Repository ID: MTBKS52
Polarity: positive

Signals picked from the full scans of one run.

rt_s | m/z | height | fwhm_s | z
144 | 186.963 | 1.4e1 | 3 | -
144 | 112.966 | 9.1e0 | 4 | -
146 | 179.054 | 1.4e1 | 4 | -
146 | 535.148 | 1.2e1 | 3 | -
147 | 155.005 | 2.6e1 | 5 | -
147 | 158.008 | 9.1e0 | 5 | -
147 | 115.967 | 8.4e0 | 11 | -
148 | 128.958 | 2.9e1 | 4 | -
148 | 281.121 | 2.2e1 | 2 | -
148 | 201.013 | 1.0e1 | 7 | -
149 | 166.094 | 9.1e0 | 4 | -
149 | 130.972 | 3.0e1 | 7 | -
149 | 111.984 | 7.1e0 | 5 | -
149 | 112.967 | 4.1e0 | 3 | -
150 | 116.076 | 7.1e0 | 7 | -
151 | 279.110 | 1.6e1 | 3 | -
151 | 159.975 | 7.1e0 | 5 | -
151 | 171.994 | 7.1e0 | 3 | -
151 | 130.056 | 5.1e0 | 5 | -
151 | 128.036 | 4.1e0 | 3 | -
152 | 145.966 | 8.1e0 | 4 | -
152 | 100.517 | 5.1e0 | 7 | -
152 | 185.991 | 1.2e1 | 3 | -
153 | 103.057 | 4.4e1 | 3 | -
153 | 340.098 | 1.1e1 | 3 | -
155 | 110.020 | 5.1e0 | 7 | -
155 | 137.066 | 2.4e1 | 3 | -
156 | 100.081 | 4.1e0 | 4 | -
156 | 155.012 | 2.2e1 | 5 | -
157 | 130.976 | 2.2e1 | 7 | -
157 | 111.026 | 1.5e1 | 5 | -
157 | 288.195 | 6.1e0 | 3 | -
157 | 115.968 | 1.0e1 | 3 | -
158 | 384.022 | 7.7e0 | 4 | -
158 | 171.151 | 6.1e0 | 3 | -
158 | 143.127 | 7.1e0 | 5 | -
159 | 201.016 | 9.1e0 | 5 | -
159 | 139.033 | 6.1e0 | 4 | -
159 | 155.039 | 4.0e1 | 2 | -
160 | 165.060 | 2.6e1 | 2 | -
160 | 227.112 | 2.3e1 | 5 | -
160 | 182.089 | 8.1e0 | 5 | -
160 | 433.212 | 6.1e0 | 4 | -
161 | 102.096 | 2.6e1 | 17 | -
161 | 128.953 | 2.3e1 | 4 | -
161 | 100.513 | 7.1e0 | 2 | -
162 | 142.989 | 4.1e0 | 5 | -
162 | 422.170 | 2.3e1 | 4 | -
162 | 111.968 | 4.1e0 | 4 | -
163 | 209.108 | 9.0e0 | 5 | -
163 | 111.988 | 6.1e0 | 5 | -
164 | 173.136 | 2.5e1 | 2 | -
164 | 120.088 | 1.0e1 | 4 | -
164 | 114.977 | 9.1e0 | 5 | -
164 | 149.958 | 6.1e0 | 4 | -
165 | 128.958 | 2.8e1 | 13 | -
165 | 130.970 | 2.5e1 | 12 | -
165 | 158.089 | 1.6e1 | 6 | -
166 | 246.151 | 2.1e1 | 4 | -
166 | 117.939 | 9.1e0 | 3 | -
167 | 155.007 | 3.1e1 | 8 | -
167 | 130.973 | 2.4e1 | 13 | -
167 | 237.126 | 6.2e0 | 5 | -
167 | 157.028 | 5.1e0 | 4 | -
168 | 260.174 | 2.8e1 | 4 | -
168 | 247.131 | 8.1e0 | 3 | -
168 | 422.170 | 1.5e1 | 4 | -
168 | 120.080 | 1.0e1 | 4 | -
168 | 100.516 | 6.3e0 | 6 | -
168 | 423.162 | 5.3e0 | 4 | -
169 | 158.011 | 1.2e1 | 7 | -
169 | 112.022 | 1.0e1 | 5 | -
169 | 182.989 | 9.0e0 | 3 | -
170 | 111.985 | 1.2e1 | 4 | -
171 | 115.972 | 1.2e1 | 7 | -
171 | 103.039 | 6.6e0 | 5 | -
172 | 132.107 | 2.1e1 | 4 | -
172 | 132.099 | 1.2e1 | 6 | -
172 | 143.121 | 1.1e1 | 2 | -
173 | 186.967 | 2.0e1 | 8 | -
174 | 231.176 | 3.5e1 | 3 | -
174 | 117.937 | 7.1e0 | 7 | -
175 | 155.007 | 3.0e1 | 6 | -
176 | 396.043 | 8.1e0 | 4 | -
176 | 114.973 | 1.1e1 | 9 | -
176 | 320.136 | 6.1e0 | 4 | -
177 | 168.073 | 2.0e1 | 2 | -
177 | 229.166 | 1.9e1 | 4 | -
177 | 185.987 | 1.6e1 | 4 | -
177 | 135.102 | 1.2e1 | 4 | -
178 | 186.958 | 1.4e1 | 3 | -
180 | 458.284 | 7.1e0 | 5 | -
180 | 117.957 | 5.1e0 | 3 | -
180 | 116.077 | 5.1e0 | 6 | -
180 | 375.187 | 6.1e0 | 6 | -
181 | 102.094 | 2.8e1 | 14 | -
181 | 146.064 | 1.2e1 | 4 | -
181 | 112.024 | 6.1e0 | 5 | -
181 | 149.961 | 5.1e0 | 3 | -
181 | 146.069 | 1.4e1 | 4 | -
184 | 201.018 | 1.6e1 | 7 | -
184 | 114.974 | 1.2e1 | 5 | -
185 | 155.007 | 3.2e1 | 13 | -
186 | 166.091 | 6.1e0 | 5 | -
186 | 158.005 | 1.4e1 | 5 | -
186 | 110.024 | 1.1e1 | 15 | -
186 | 149.955 | 6.1e0 | 4 | -
187 | 112.017 | 8.1e0 | 3 | -
187 | 379.145 | 1.9e1 | 2 | -
188 | 111.024 | 2.1e1 | 16 | -
189 | 114.969 | 6.9e0 | 4 | -
191 | 156.973 | 5.1e0 | 4 | -
191 | 174.044 | 5.1e0 | 4 | -
191 | 120.083 | 5.1e0 | 3 | -
191 | 159.976 | 1.1e1 | 5 | -
192 | 146.067 | 4.1e1 | 2 | -
192 | 190.090 | 2.1e1 | 3 | -
192 | 111.990 | 1.0e1 | 4 | -
192 | 169.981 | 9.1e0 | 5 | -
192 | 166.094 | 7.1e0 | 3 | -
192 | 117.941 | 5.1e0 | 5 | -
193 | 420.154 | 2.8e1 | 3 | -
193 | 483.056 | 2.7e1 | 3 | -
193 | 407.157 | 6.1e0 | 3 | -
194 | 165.060 | 9.1e0 | 3 | -
194 | 625.140 | 5.1e0 | 8 | -
195 | 232.008 | 9.1e0 | 3 | -
196 | 111.024 | 2.4e1 | 8 | -
197 | 116.080 | 5.1e0 | 6 | -
197 | 110.019 | 6.1e0 | 3 | -
197 | 143.043 | 5.1e0 | 5 | -
198 | 102.018 | 5.6e0 | 9 | -
198 | 112.018 | 1.2e1 | 4 | -
198 | 145.973 | 8.1e0 | 4 | -
199 | 374.244 | 1.3e1 | 3 | -
199 | 171.067 | 1.5e1 | 4 | -
199 | 140.997 | 5.1e0 | 7 | -
200 | 284.192 | 1.9e1 | 3 | -
200 | 111.989 | 9.1e0 | 4 | -
200 | 193.931 | 5.1e0 | 2 | -
201 | 155.009 | 2.6e1 | 3 | -
201 | 232.178 | 2.1e1 | 2 | -
201 | 731.176 | 6.2e0 | 4 | -
202 | 145.091 | 1.2e1 | 3 | -
202 | 185.952 | 7.1e0 | 3 | -
203 | 186.960 | 2.3e1 | 3 | -
203 | 145.935 | 1.2e1 | 4 | -
203 | 143.968 | 8.1e0 | 6 | -
203 | 149.959 | 5.1e0 | 6 | -
204 | 100.509 | 7.1e0 | 2 | -
204 | 155.004 | 2.6e1 | 4 | -
204 | 116.069 | 6.3e0 | 7 | -
205 | 461.268 | 4.1e0 | 3 | -
206 | 137.993 | 4.1e0 | 3 | -
206 | 139.029 | 5.1e0 | 4 | -
206 | 100.515 | 5.1e0 | 5 | -
208 | 111.024 | 2.7e1 | 25 | -
208 | 201.016 | 1.3e1 | 6 | -
208 | 116.079 | 5.1e0 | 5 | -
208 | 114.978 | 1.0e1 | 7 | -
208 | 139.965 | 9.6e0 | 4 | -
209 | 694.080 | 5.1e0 | 4 | -
209 | 112.019 | 1.0e1 | 5 | -
209 | 241.885 | 6.1e0 | 4 | -
210 | 182.988 | 1.6e1 | 3 | -
210 | 102.015 | 4.1e0 | 7 | -
211 | 433.245 | 1.4e1 | 5 | -
211 | 143.966 | 6.1e0 | 3 | -
212 | 111.984 | 1.1e1 | 8 | -
212 | 300.203 | 6.1e0 | 6 | -
212 | 177.055 | 5.1e0 | 4 | -
213 | 102.092 | 2.5e1 | 9 | -
213 | 334.050 | 3.8e1 | 3 | -
213 | 185.999 | 1.2e1 | 7 | -
213 | 158.010 | 1.0e1 | 4 | -
213 | 691.137 | 4.1e0 | 3 | -
214 | 102.096 | 2.8e1 | 17 | -
214 | 115.967 | 1.2e1 | 6 | -
214 | 128.958 | 3.1e1 | 27 | -
215 | 236.949 | 7.0e0 | 5 | -
216 | 608.109 | 3.1e1 | 3 | -
216 | 608.633 | 2.0e1 | 3 | -
216 | 724.065 | 1.4e1 | 5 | -
216 | 110.023 | 1.0e1 | 11 | -
217 | 693.088 | 2.3e1 | 4 | -
217 | 614.139 | 1.8e1 | 3 | -
218 | 727.246 | 6.1e0 | 3 | -
219 | 142.970 | 8.1e0 | 5 | -
219 | 369.129 | 1.2e1 | 5 | -
219 | 139.994 | 7.1e0 | 4 | -
220 | 468.122 | 3.1e1 | 5 | 1
220 | 128.956 | 2.9e1 | 5 | -
221 | 155.003 | 3.6e1 | 7 | -
221 | 358.211 | 8.9e0 | 3 | -
221 | 611.136 | 6.1e0 | 3 | -
222 | 158.012 | 1.1e1 | 6 | -
222 | 112.970 | 7.5e0 | 5 | -
223 | 100.513 | 8.1e0 | 6 | -
223 | 139.972 | 5.5e0 | 4 | -
223 | 617.278 | 4.1e0 | 4 | -
224 | 128.958 | 3.0e1 | 16 | -
225 | 201.015 | 1.2e1 | 7 | -
225 | 115.968 | 1.1e1 | 5 | -
226 | 410.193 | 1.9e1 | 3 | -
226 | 667.853 | 1.7e1 | 3 | -
226 | 452.194 | 1.0e1 | 2 | -
226 | 339.142 | 6.1e0 | 4 | -
226 | 420.762 | 5.7e0 | 4 | -
226 | 159.969 | 8.1e0 | 4 | -
227 | 112.017 | 8.2e0 | 10 | -
227 | 926.145 | 8.1e0 | 5 | -
228 | 681.085 | 3.0e1 | 3 | -
228 | 680.076 | 3.0e1 | 4 | -
229 | 608.101 | 2.7e1 | 3 | -
229 | 177.056 | 2.3e1 | 3 | -
230 | 100.514 | 1.0e1 | 3 | -
230 | 143.966 | 7.1e0 | 5 | -
230 | 130.969 | 2.9e1 | 4 | -
230 | 155.006 | 2.8e1 | 8 | -
230 | 582.713 | 1.5e1 | 5 | -
230 | 182.983 | 1.3e1 | 5 | -
230 | 112.020 | 1.0e1 | 4 | -
231 | 111.985 | 1.0e1 | 4 | -
231 | 114.974 | 8.1e0 | 6 | -
231 | 635.085 | 3.9e1 | 3 | -
231 | 1162.305 | 3.8e1 | 3 | -
231 | 619.119 | 2.2e1 | 3 | -
231 | 609.621 | 1.1e1 | 4 | -
232 | 1145.325 | 3.5e1 | 2 | -
232 | 207.149 | 2.8e1 | 4 | -
233 | 115.969 | 1.0e1 | 5 | -
233 | 331.048 | 1.0e1 | 3 | -
233 | 112.968 | 8.1e0 | 4 | -
234 | 411.202 | 7.1e0 | 3 | -
235 | 663.094 | 2.7e1 | 3 | -
235 | 201.013 | 9.8e0 | 4 | -
236 | 633.168 | 3.9e1 | 6 | -
236 | 333.042 | 2.7e1 | 2 | -
236 | 545.042 | 2.6e1 | 4 | -
236 | 1273.234 | 1.9e1 | 4 | -
236 | 649.124 | 2.8e1 | 4 | -
236 | 754.072 | 1.3e1 | 3 | -
236 | 710.072 | 9.6e0 | 3 | -
237 | 114.979 | 6.1e0 | 6 | -
238 | 177.058 | 1.2e1 | 3 | -
239 | 155.003 | 2.5e1 | 5 | -
239 | 112.022 | 1.3e1 | 8 | -
239 | 185.989 | 1.3e1 | 6 | -
240 | 128.036 | 6.1e0 | 5 | -
240 | 102.019 | 7.1e0 | 6 | -
240 | 765.884 | 4.1e0 | 3 | -
241 | 378.175 | 6.1e0 | 3 | -
243 | 653.331 | 3.2e1 | 4 | -
243 | 331.093 | 1.0e1 | 3 | -
243 | 112.968 | 5.1e0 | 4 | -
243 | 107.075 | 7.0e0 | 6 | -
243 | 453.133 | 5.3e0 | 4 | -
245 | 481.996 | 2.3e1 | 3 | -
245 | 436.017 | 3.7e1 | 3 | -
245 | 435.039 | 2.0e1 | 4 | -
245 | 1408.198 | 1.6e1 | 2 | -
245 | 701.111 | 1.6e1 | 4 | -
246 | 194.519 | 9.1e0 | 2 | -
246 | 100.514 | 6.3e0 | 3 | -
247 | 471.089 | 2.1e1 | 3 | -
247 | 465.119 | 2.7e1 | 2 | -
248 | 102.095 | 2.5e1 | 21 | -
248 | 130.969 | 2.7e1 | 4 | -
248 | 155.005 | 2.3e1 | 7 | -
249 | 564.324 | 9.1e0 | 4 | -
250 | 569.188 | 1.9e1 | 4 | -
251 | 102.098 | 1.9e1 | 4 | -
251 | 708.096 | 9.1e0 | 3 | -
251 | 625.198 | 6.1e0 | 5 | -
252 | 201.012 | 1.6e1 | 4 | -
252 | 107.080 | 4.1e0 | 6 | -
252 | 159.105 | 2.5e1 | 3 | -
253 | 145.934 | 4.4e0 | 8 | -
253 | 111.022 | 2.6e1 | 29 | -
253 | 451.236 | 8.1e0 | 6 | -
254 | 100.510 | 7.1e0 | 3 | -
254 | 115.966 | 7.1e0 | 5 | -
254 | 610.272 | 3.9e1 | 3 | -
254 | 110.020 | 9.1e0 | 5 | -
255 | 185.988 | 1.3e1 | 5 | -
256 | 1211.326 | 2.7e1 | 3 | -
256 | 107.074 | 6.6e0 | 5 | -
257 | 1227.299 | 2.0e1 | 3 | -
257 | 659.088 | 5.1e0 | 3 | -
258 | 169.985 | 8.1e0 | 3 | -
259 | 518.224 | 1.1e1 | 4 | -
259 | 145.969 | 6.1e0 | 4 | -
259 | 155.006 | 2.3e1 | 4 | -
259 | 100.513 | 9.1e0 | 7 | -
260 | 130.972 | 2.7e1 | 14 | -
260 | 186.965 | 2.0e1 | 3 | -
260 | 110.021 | 1.2e1 | 9 | -
260 | 112.021 | 1.5e1 | 4 | -
261 | 115.967 | 1.0e1 | 2 | -
261 | 579.196 | 2.1e1 | 4 | -
262 | 201.011 | 1.5e1 | 6 | -
262 | 130.012 | 4.1e0 | 4 | -
263 | 337.067 | 2.4e1 | 3 | -
263 | 114.979 | 8.1e0 | 4 | -
264 | 773.201 | 1.7e1 | 4 | -
265 | 340.057 | 2.7e1 | 4 | -
265 | 651.622 | 1.4e1 | 5 | -
265 | 841.148 | 3.4e1 | 3 | -
265 | 559.062 | 2.5e1 | 5 | -
266 | 786.217 | 2.2e1 | 3 | -
266 | 785.206 | 1.3e1 | 4 | -
266 | 236.193 | 6.1e0 | 3 | -
266 | 821.233 | 6.1e0 | 5 | -
267 | 201.012 | 1.9e1 | 4 | -
268 | 153.005 | 4.4e0 | 2 | -
268 | 130.010 | 5.1e0 | 3 | -
269 | 128.957 | 3.4e1 | 15 | -
269 | 158.008 | 1.7e1 | 4 | -
269 | 110.026 | 1.3e1 | 4 | -
270 | 737.416 | 1.3e1 | 3 | -
271 | 801.234 | 3.5e1 | 3 | -
271 | 130.973 | 3.3e1 | 10 | -
271 | 483.241 | 2.4e1 | 4 | -
271 | 682.151 | 3.3e1 | 3 | -
272 | 112.019 | 1.8e1 | 10 | -
272 | 142.966 | 7.1e0 | 4 | -
272 | 332.232 | 3.5e1 | 4 | -
272 | 201.012 | 2.1e1 | 3 | -
273 | 147.050 | 1.1e1 | 4 | -
274 | 128.960 | 3.8e1 | 10 | -
274 | 496.235 | 1.9e1 | 4 | -
275 | 182.996 | 1.5e1 | 9 | -
275 | 185.994 | 1.4e1 | 5 | -
275 | 111.991 | 1.1e1 | 5 | -
276 | 145.933 | 9.6e0 | 3 | -
276 | 565.196 | 7.1e0 | 6 | -
276 | 121.129 | 5.1e0 | 4 | -
276 | 316.234 | 1.3e1 | 6 | -
277 | 370.254 | 2.3e1 | 3 | -
277 | 107.074 | 1.1e1 | 5 | -
278 | 342.227 | 3.1e1 | 2 | 1
278 | 356.246 | 2.5e1 | 4 | -
278 | 130.969 | 2.9e1 | 5 | -
278 | 114.978 | 6.5e0 | 4 | -
278 | 488.300 | 5.1e0 | 2 | -
279 | 595.182 | 4.2e1 | 3 | -
280 | 671.174 | 9.1e0 | 3 | -
280 | 788.223 | 3.5e1 | 3 | -
280 | 112.019 | 1.4e1 | 5 | -
280 | 169.987 | 1.2e1 | 9 | -
280 | 179.074 | 7.1e0 | 7 | -
281 | 332.030 | 1.9e1 | 3 | -
281 | 148.047 | 1.8e1 | 3 | -
281 | 351.999 | 1.4e1 | 3 | -
281 | 305.986 | 1.4e1 | 3 | -
282 | 281.078 | 6.0e0 | 3 | -
283 | 111.986 | 1.7e1 | 7 | -
283 | 102.134 | 5.1e0 | 3 | -
283 | 221.083 | 5.1e0 | 5 | -
284 | 451.129 | 1.3e1 | 4 | -
284 | 544.056 | 6.1e0 | 3 | -
285 | 128.955 | 3.9e1 | 6 | -
286 | 186.964 | 2.4e1 | 4 | -
286 | 201.015 | 2.1e1 | 7 | -
286 | 115.970 | 1.3e1 | 10 | -
286 | 343.144 | 8.1e0 | 3 | -
286 | 137.992 | 7.1e0 | 3 | -
287 | 110.025 | 8.1e0 | 3 | -
287 | 801.245 | 2.7e1 | 4 | -
288 | 482.250 | 9.1e0 | 3 | -
288 | 577.164 | 2.7e1 | 10 | -
288 | 141.001 | 5.1e0 | 5 | -
289 | 112.022 | 1.8e1 | 7 | -
289 | 182.996 | 1.2e1 | 4 | -
290 | 758.359 | 1.8e1 | 4 | -
290 | 143.963 | 8.1e0 | 10 | -
290 | 854.149 | 4.3e1 | 4 | -
290 | 428.070 | 1.3e1 | 3 | -
290 | 335.015 | 9.1e0 | 5 | -
291 | 195.066 | 2.6e1 | 4 | -
291 | 1655.408 | 9.1e0 | 2 | -
291 | 149.957 | 5.1e0 | 3 | -
291 | 1564.402 | 2.2e1 | 4 | -
291 | 840.122 | 1.4e1 | 3 | -
291 | 1264.337 | 1.4e1 | 3 | -
291 | 806.220 | 1.3e1 | 5 | -
292 | 1564.351 | 2.6e1 | 4 | -
292 | 782.689 | 2.0e1 | 4 | -
292 | 1511.423 | 1.9e1 | 2 | -
292 | 211.143 | 1.6e1 | 4 | -
292 | 812.678 | 1.5e1 | 4 | 2
292 | 413.072 | 3.6e1 | 3 | -
292 | 128.960 | 3.2e1 | 3 | -
293 | 797.666 | 3.4e1 | 3 | -
293 | 648.083 | 2.4e1 | 5 | -
294 | 145.930 | 6.4e0 | 7 | -
294 | 385.143 | 3.5e1 | 3 | -
296 | 112.019 | 1.9e1 | 4 | -
296 | 128.956 | 3.0e1 | 4 | -
296 | 578.179 | 1.2e1 | 6 | -
